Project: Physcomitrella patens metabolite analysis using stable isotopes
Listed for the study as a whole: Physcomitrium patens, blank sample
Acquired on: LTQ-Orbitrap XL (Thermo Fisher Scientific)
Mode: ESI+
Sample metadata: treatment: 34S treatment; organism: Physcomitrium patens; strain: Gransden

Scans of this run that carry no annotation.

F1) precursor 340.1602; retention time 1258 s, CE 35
230.9544	29
249.0981	11
286.9720	17
304.2749	15
304.9388	100

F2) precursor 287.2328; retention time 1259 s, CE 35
86.1029	21
87.0756	11
130.0442	22
131.1733	14
132.1182	22
133.1732	15
183.1631	47
200.2173	44
201.1672	100
229.1832	12

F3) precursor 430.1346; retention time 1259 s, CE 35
377.0620	13
394.3947	13
395.0424	100
412.0966	13
412.7838	77

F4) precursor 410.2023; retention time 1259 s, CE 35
248.9586	11
357.0453	7
368.9950	5
374.9560	39
392.1697	23
392.8223	100

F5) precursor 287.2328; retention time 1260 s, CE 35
130.1369	22
132.1056	32
182.1979	52
200.1959	100
228.2034	12
241.2257	31
242.2550	5

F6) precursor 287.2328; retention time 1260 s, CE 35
87.0989	14
130.1396	21
131.1166	15
132.1203	26
182.2027	28
201.2127	100
228.2357	4
242.2858	33
270.3004	4

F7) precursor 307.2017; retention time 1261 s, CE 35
120.1102	100
143.1626	12
146.0892	75
164.1297	12
166.0939	77
192.0970	79
202.2553	19
220.1752	83
261.2275	27
265.9080	86

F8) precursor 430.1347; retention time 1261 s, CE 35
377.0426	16
394.2781	17
395.0995	95
412.6934	100

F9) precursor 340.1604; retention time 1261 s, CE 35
230.9758	30
249.0811	14
280.1006	7
281.2948	6
287.1963	14
304.2110	12
305.0180	100
322.1124	5
324.0933	6
325.1500	5

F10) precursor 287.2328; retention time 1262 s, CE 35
86.0574	25
130.0489	24
200.1951	100
228.2769	11

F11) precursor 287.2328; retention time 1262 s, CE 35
130.0419	14
132.1326	21
133.0513	16
183.1837	49
200.1817	38
201.1786	100
229.2853	15
242.2585	43
270.0215	4

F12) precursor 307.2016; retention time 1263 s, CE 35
120.0951	88
146.0815	63
164.1007	10
166.0618	57
192.0602	51
202.2487	16
220.1190	67
261.2434	26
265.8794	100
283.3462	5

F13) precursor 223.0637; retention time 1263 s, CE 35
207.0573	100
209.1360	11

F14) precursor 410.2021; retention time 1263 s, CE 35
248.9239	7
264.9904	6
338.9731	8
356.4156	10
357.1510	26
374.1648	6
374.9553	37
392.1158	34
392.8188	100
400.9250	6

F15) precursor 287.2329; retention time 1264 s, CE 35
86.0639	24
130.1521	17
132.1570	27
182.1946	50
200.1841	100
228.1599	11
241.1975	38

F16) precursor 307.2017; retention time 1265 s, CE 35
120.0751	40
146.1024	30
166.0827	30
192.1600	31
202.1869	8
220.1509	32
261.2241	11
265.9031	100
283.7000	8
289.0486	5

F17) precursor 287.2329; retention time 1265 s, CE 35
86.0864	20
130.0690	20
182.1345	28
183.1896	50
200.2378	53
201.1986	100
229.2166	13
242.1979	58
247.0165	16
270.1847	17

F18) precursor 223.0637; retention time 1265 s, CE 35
207.0873	100
209.0104	11

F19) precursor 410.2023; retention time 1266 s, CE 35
249.1368	6
265.0038	7
339.0641	7
356.9802	41
374.8345	21
392.6939	100
400.8505	7

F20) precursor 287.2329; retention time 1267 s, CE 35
130.1554	18
132.0916	32
182.1818	48
183.1776	5
200.1631	100
201.2220	13
228.1863	12
241.2275	34
242.2589	7
269.1301	11

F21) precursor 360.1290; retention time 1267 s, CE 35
145.0524	8
231.1723	18
248.3086	12
248.9755	100
266.0194	50

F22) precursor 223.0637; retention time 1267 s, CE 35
207.0273	100
209.0728	10

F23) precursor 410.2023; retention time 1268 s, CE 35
249.2202	8
339.1505	8
357.2251	28
368.8682	6
374.3251	9
375.0175	25
392.3179	100
393.0217	53
395.8811	7
400.9086	5

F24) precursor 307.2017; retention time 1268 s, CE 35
120.1478	11
166.1677	5
192.0797	6
220.1730	6
265.8231	100
283.7073	6
289.2474	5

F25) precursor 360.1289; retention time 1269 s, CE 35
144.9718	8
231.0343	15
248.9434	100
250.0800	5
266.0170	45
341.1418	5

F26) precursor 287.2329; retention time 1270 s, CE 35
130.0967	15
132.1175	24
182.1525	40
200.1133	100
228.1612	11
241.2653	27
269.0482	8

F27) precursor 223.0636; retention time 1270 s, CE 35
207.0703	100
209.1058	10

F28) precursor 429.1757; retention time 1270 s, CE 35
163.1519	19
181.1044	12
205.1778	18
223.1670	62
289.2655	15
307.1691	15
341.1925	15
375.0622	11
393.1579	67
411.2396	100

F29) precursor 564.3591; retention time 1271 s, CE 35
547.1804	100

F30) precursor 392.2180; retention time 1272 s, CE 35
146.1050	65
149.0715	100
167.1172	19
174.1266	96
192.1341	19
202.0565	27
259.1195	89
278.9872	39
364.2751	26
375.1627	28

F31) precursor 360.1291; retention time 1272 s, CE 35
144.9451	7
231.0918	20
248.8881	100
266.0662	47
342.1291	7

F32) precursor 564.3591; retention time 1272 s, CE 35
547.2084	100

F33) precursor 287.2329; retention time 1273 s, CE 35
130.1487	22
132.0673	30
182.1347	46
200.1599	100
210.1575	4
228.2361	9
241.2407	30
269.1564	15
271.1027	11

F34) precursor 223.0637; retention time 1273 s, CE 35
207.0922	100
209.0691	11

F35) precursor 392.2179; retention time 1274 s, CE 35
146.1770	52
149.1509	39
174.1256	100
192.1530	16
202.1428	17
220.0400	14
259.1312	22
278.9548	18
346.1807	12
364.2742	22

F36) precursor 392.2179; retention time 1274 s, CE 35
146.0846	66
174.1217	100
175.0940	20
192.1876	20
202.0553	25
212.1210	17
237.1592	16
259.1468	34
346.2958	15
364.3040	23

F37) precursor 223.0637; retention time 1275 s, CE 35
207.0842	100
209.0304	9

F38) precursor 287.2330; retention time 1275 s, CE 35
182.1956	52
200.1018	100
225.0340	5
228.2219	12
241.1514	39
246.0457	7
247.0594	11
269.1120	29
271.0769	22
272.0434	6

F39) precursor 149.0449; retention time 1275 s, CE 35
133.0239	100

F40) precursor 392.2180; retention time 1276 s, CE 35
146.1141	68
149.0886	61
174.1336	100
192.1585	20
202.1281	22
237.1943	18
259.1826	20
278.9887	25
346.3130	17
364.4021	29

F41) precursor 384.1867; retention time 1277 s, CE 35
292.9078	10
310.8563	100

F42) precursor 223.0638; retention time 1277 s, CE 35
207.1015	100
209.1371	10

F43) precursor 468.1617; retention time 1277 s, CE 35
362.2703	9
380.2065	45
406.2190	10
424.2127	100

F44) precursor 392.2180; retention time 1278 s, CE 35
146.0897	66
174.1103	100
175.1364	23
192.0774	19
202.0668	17
237.1391	13
259.1874	77
364.2441	18
365.3239	18
375.2311	34

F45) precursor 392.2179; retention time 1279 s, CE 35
146.1187	30
149.0332	100
167.0605	22
174.0106	64
192.1609	12
259.2086	26
278.9895	41
346.1509	13
364.2416	16
375.0840	12

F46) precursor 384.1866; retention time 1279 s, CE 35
293.0775	9
310.8104	100

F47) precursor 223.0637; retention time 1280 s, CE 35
207.0808	100
208.9996	11

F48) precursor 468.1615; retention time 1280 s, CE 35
362.3383	8
380.2296	50
382.3169	4
406.2333	11
424.2345	100

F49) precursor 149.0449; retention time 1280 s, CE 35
133.0402	100

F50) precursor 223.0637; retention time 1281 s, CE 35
183.0032	7
207.0792	100
208.0278	21
209.0724	11

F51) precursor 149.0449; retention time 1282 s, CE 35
133.0450	100

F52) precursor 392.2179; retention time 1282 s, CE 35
146.0550	43
149.0242	86
150.0906	45
174.1230	100
259.1488	93
278.9108	39
279.9758	45
364.4024	29
374.0713	40
375.0462	37

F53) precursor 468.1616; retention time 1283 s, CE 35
362.2200	11
380.2412	44
406.3119	12
424.2137	100
450.1651	6

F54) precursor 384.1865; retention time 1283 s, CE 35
292.9041	7
310.8658	100
348.0380	5
366.3742	9
374.8802	4

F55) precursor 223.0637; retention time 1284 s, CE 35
182.9899	7
207.0674	100
208.1124	19
209.0443	9

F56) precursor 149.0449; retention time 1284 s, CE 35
133.0752	100

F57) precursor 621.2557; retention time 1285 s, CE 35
398.1389	4
484.2933	6
559.3121	29
576.7269	7
577.3511	100
603.0778	4

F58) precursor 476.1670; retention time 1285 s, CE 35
458.0787	100

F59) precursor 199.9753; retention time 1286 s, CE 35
74.0505	6
159.0003	100

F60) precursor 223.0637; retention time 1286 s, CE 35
183.0212	7
207.1064	100
208.1536	19
209.0511	10
